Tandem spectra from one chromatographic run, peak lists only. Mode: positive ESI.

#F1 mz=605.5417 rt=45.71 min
[135.1434]=12, [136.0914]=4, [151.1945]=9, [153.0706]=4, [162.1796]=5, [163.1190]=4, [164.1376]=5, [181.2176]=9, [237.2445]=4, [247.2323]=12, [248.2012]=25, [249.2839]=16, [265.1942]=57, [266.2439]=100, [267.2994]=43, [304.3167]=13, [321.3284]=22, [322.3986]=34, [530.9467]=21, [531.6680]=31, [549.5991]=7, [587.6213]=8

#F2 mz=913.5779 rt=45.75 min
[342.3484]=4, [368.2798]=5, [651.6013]=8, [652.5516]=12, [653.5546]=100, [658.5320]=4, [671.6375]=3, [895.7644]=5

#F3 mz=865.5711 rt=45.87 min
[247.2861]=6, [328.1876]=5, [497.1496]=5, [503.3902]=5, [520.5280]=5, [523.8683]=8, [525.4503]=5, [609.5177]=4, [617.2952]=6, [621.4889]=5, [648.4691]=6, [696.1466]=10, [717.5416]=6, [729.6315]=4, [739.6876]=7, [788.6345]=9, [829.9030]=9, [833.3918]=10, [847.6899]=100, [848.9996]=11, [856.3748]=14, [857.3995]=8

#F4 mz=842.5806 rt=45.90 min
[183.9336]=17, [259.1841]=23, [408.2672]=14, [585.5111]=14, [587.5696]=9, [611.3358]=8, [621.4769]=11, [656.3838]=13, [657.5889]=34, [659.4965]=38, [682.3164]=24, [688.8517]=8, [725.6547]=10, [755.4897]=28, [757.7213]=9, [782.2521]=23, [783.6101]=38, [784.6222]=9, [806.7186]=20, [824.6755]=100, [825.4401]=8, [826.2712]=12

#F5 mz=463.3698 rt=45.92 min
[141.1294]=43, [142.1139]=54, [155.0181]=38, [156.1864]=25, [182.9479]=30, [289.2719]=28, [290.2290]=25, [291.2365]=44, [295.0170]=78, [303.9759]=54, [305.0757]=56, [308.2779]=36, [333.1900]=32, [349.3490]=30, [351.1707]=100, [364.0159]=31, [427.5123]=24, [441.7677]=35, [444.5125]=28, [445.4647]=68, [446.3823]=25, [454.8083]=35

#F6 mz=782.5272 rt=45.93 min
[102.0551]=11, [184.0731]=100, [185.0768]=14, [186.0775]=8, [509.4700]=4, [583.5070]=6

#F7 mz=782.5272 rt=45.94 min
[184.0435]=58, [185.1975]=9, [385.3984]=5, [470.8634]=9, [478.4307]=7, [491.5183]=4, [521.6014]=4, [564.4346]=15, [583.5902]=100, [599.6385]=3, [601.7146]=7, [663.6818]=21, [669.4604]=5, [670.6779]=5, [681.5305]=13, [694.2336]=3, [718.5007]=3, [723.5146]=19, [746.4172]=5, [764.5916]=41

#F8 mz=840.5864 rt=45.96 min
[184.1288]=40, [235.8971]=7, [241.3008]=17, [258.1405]=41, [420.3651]=13, [478.4874]=27, [542.4965]=19, [583.6115]=100, [584.2659]=11, [600.3824]=11, [680.7350]=17, [742.5702]=33, [782.5837]=21, [810.6229]=7, [814.5514]=5, [821.8839]=38, [822.9872]=41

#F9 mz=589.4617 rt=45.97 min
[135.1254]=11, [247.3081]=20, [251.1974]=70, [263.1907]=14, [265.2333]=86, [279.2106]=9, [282.0597]=7, [307.2811]=24, [313.2634]=100, [319.3288]=9, [321.3789]=15, [327.3731]=48, [333.3229]=8, [339.3761]=9, [515.6262]=37, [526.4404]=7, [531.4985]=18, [533.6329]=9, [545.2291]=14, [554.2937]=9, [571.5257]=21, [572.2942]=9

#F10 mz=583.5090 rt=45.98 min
[203.1479]=9, [213.0589]=6, [261.2267]=7, [267.1133]=12, [269.1013]=15, [271.1530]=7, [279.1753]=100, [281.2577]=6, [285.2460]=26, [287.2759]=12, [305.1954]=5, [313.2643]=5, [379.4578]=10, [393.3946]=5, [425.3940]=9, [481.6573]=8, [491.4601]=45, [510.5880]=5, [535.4911]=7, [547.5427]=8, [565.5270]=32, [583.5160]=52

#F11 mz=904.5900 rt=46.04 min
[183.9976]=36, [299.0237]=41, [299.8377]=37, [301.0774]=40, [379.3250]=39, [441.4041]=27, [447.3478]=35, [539.3963]=35, [565.1663]=75, [579.5490]=24, [622.3793]=39, [649.5397]=31, [662.7026]=100, [740.8354]=45, [782.9406]=33, [783.7596]=41, [844.4950]=54, [848.4513]=50, [868.4033]=23, [874.6156]=50, [886.5619]=100, [887.5675]=70

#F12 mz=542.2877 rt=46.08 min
[256.1082]=6, [269.1747]=30, [284.2340]=13, [287.2263]=100, [396.3741]=4, [441.2991]=55, [455.4589]=23, [483.0915]=10, [524.0367]=24, [526.0050]=20, [532.4171]=8

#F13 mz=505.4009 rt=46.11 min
[153.1991]=8, [191.1302]=7, [249.0905]=4, [254.2994]=14, [260.1254]=8, [280.0854]=7, [281.9291]=6, [283.2344]=10, [351.2668]=14, [447.2464]=18, [453.9368]=16, [469.4575]=8, [487.5898]=100, [488.4311]=4

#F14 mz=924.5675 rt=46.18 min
[344.1796]=4, [369.2198]=4, [383.2057]=3, [385.3050]=6, [540.8875]=3, [564.5990]=4, [664.5283]=100, [665.5990]=13, [730.5455]=16, [763.4214]=11, [842.9535]=3, [865.5765]=4, [878.8755]=3, [882.6241]=7, [893.6350]=3, [906.7040]=19, [907.7494]=4

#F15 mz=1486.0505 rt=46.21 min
[537.6035]=17, [652.4658]=12, [704.5911]=22, [730.5432]=64, [731.6774]=38, [732.4827]=50, [744.6892]=53, [746.5874]=13, [754.5629]=54, [755.4928]=68, [756.6036]=100, [768.5653]=20, [780.6404]=33, [782.7670]=19, [855.5563]=11, [938.6416]=12, [1267.0663]=18, [1297.9850]=17, [1421.9279]=36, [1427.0558]=33, [1428.1687]=18, [1468.8925]=23

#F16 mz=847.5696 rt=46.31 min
[185.0907]=12, [264.2770]=83, [265.1604]=84, [266.2542]=45, [267.2938]=11, [327.9873]=11, [406.3778]=21, [502.4518]=32, [503.5787]=100, [504.5826]=35, [505.5768]=63, [521.5512]=57, [522.6108]=12, [523.6310]=45, [587.7094]=97, [648.7025]=24, [649.3376]=15, [662.6586]=41, [683.6458]=17, [684.5426]=20, [702.4341]=12, [829.6796]=42

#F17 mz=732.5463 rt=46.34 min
[184.0430]=100, [185.0289]=27, [186.0316]=12

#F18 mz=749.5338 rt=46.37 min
[184.0144]=100, [184.9725]=13, [186.0517]=6, [390.2957]=3, [391.3000]=4, [392.2792]=4, [496.3491]=5, [564.6113]=5, [577.6348]=9, [608.5358]=4, [651.4680]=27, [730.6226]=6, [731.5741]=10

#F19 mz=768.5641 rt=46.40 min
[184.0660]=100, [186.0250]=4, [231.0420]=5, [262.1302]=5, [294.1825]=3, [426.2718]=4, [506.4874]=9, [516.2440]=4, [565.4526]=5, [585.4437]=7, [626.5080]=8, [627.4293]=4, [628.4352]=5, [656.7643]=8, [677.5153]=6, [709.5281]=18, [732.5326]=5, [740.6140]=5, [750.6943]=19, [762.1849]=11

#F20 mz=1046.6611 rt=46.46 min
[498.4801]=6, [499.3790]=7, [884.7284]=100, [885.6926]=26

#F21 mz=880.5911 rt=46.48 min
[244.2384]=13, [281.2535]=10, [577.5660]=34, [602.2981]=9, [809.4932]=6, [820.4659]=7, [821.8949]=6, [862.6899]=100

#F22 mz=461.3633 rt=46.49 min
[99.1154]=17, [113.1518]=6, [141.0724]=56, [148.9706]=5, [155.1376]=46, [289.0650]=100, [303.0946]=90, [307.1128]=20, [321.2562]=14

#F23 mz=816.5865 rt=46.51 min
[184.0540]=100, [258.1296]=5, [367.3882]=19, [492.5989]=8, [509.3266]=19, [633.3954]=15, [671.8624]=14, [679.7483]=41, [714.7919]=13, [718.7719]=11, [730.4810]=13, [758.2539]=8, [760.4742]=6, [773.3080]=19, [786.8488]=51

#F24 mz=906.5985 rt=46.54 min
[335.1925]=9, [337.2485]=13, [340.8845]=11, [354.9460]=33, [379.3042]=7, [429.1308]=66, [503.3624]=13, [562.7777]=11, [577.5737]=7, [578.5809]=7, [629.5569]=31, [664.5397]=15, [687.5146]=8, [703.1819]=16, [825.1007]=17, [829.6133]=7, [846.1626]=9, [848.4493]=17, [888.5820]=100, [889.6200]=56, [897.3431]=51, [898.5974]=32

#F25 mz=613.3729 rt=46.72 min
[444.1811]=3, [445.1835]=4, [499.2398]=5, [500.2428]=48, [501.2457]=100, [556.3056]=12, [557.3082]=63, [613.3710]=11

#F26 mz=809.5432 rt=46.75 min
[184.1009]=25, [262.0868]=16, [480.5253]=6, [508.7202]=7, [511.5296]=8, [518.6321]=4, [522.6320]=4, [536.5873]=4, [545.5171]=4, [554.7698]=3, [609.5367]=7, [610.5266]=100, [628.7231]=7, [651.4497]=17, [668.7786]=5, [676.5586]=3, [697.8419]=5, [708.6610]=20, [711.8605]=12, [750.5634]=3, [773.5645]=4, [791.6310]=60

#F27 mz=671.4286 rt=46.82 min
[184.0730]=100, [250.2545]=6, [488.4789]=4, [499.2311]=10, [500.2419]=16, [501.2468]=17, [556.3083]=13, [557.3069]=16, [613.3742]=5

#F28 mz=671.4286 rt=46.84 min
[184.0153]=42, [375.2956]=55, [466.9870]=30, [490.7080]=42, [635.7150]=100, [645.2458]=30, [651.3930]=18, [659.0730]=71

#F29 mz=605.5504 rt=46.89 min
[93.0701]=7, [95.0858]=47, [96.0891]=11, [97.1014]=20, [98.1047]=5, [107.0857]=7, [109.1014]=33, [110.1047]=9, [111.1170]=11, [121.1013]=18, [122.1047]=5, [123.1170]=20, [124.1203]=6, [135.1169]=16, [136.1203]=5, [137.1326]=8, [149.1326]=9, [264.2404]=5, [265.2535]=12, [266.2562]=5, [267.2697]=5, [605.5445]=100

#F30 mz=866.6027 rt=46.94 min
[184.0191]=11, [207.1202]=6, [258.0755]=100, [307.3365]=12, [324.2257]=5, [325.3408]=8, [350.3541]=6, [429.2998]=6, [526.6249]=5, [540.5926]=5, [542.5250]=18, [570.3516]=5, [609.6673]=97, [653.7142]=9, [673.4734]=18, [681.6318]=6, [765.5955]=58, [766.2601]=5, [792.8409]=5, [808.5347]=20, [822.9003]=10, [848.6964]=24

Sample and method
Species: Homo sapiens
Acquired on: LTQ Orbitrap Velos
Strain: Calu-3
Method: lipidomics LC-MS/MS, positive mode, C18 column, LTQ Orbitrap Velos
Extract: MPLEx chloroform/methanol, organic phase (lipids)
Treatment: mock infection
Time: 24 h
Material: cultured lung cells, lipid extract
Dataset: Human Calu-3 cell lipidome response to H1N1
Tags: omics, lipidomics, H7N9
MassIVE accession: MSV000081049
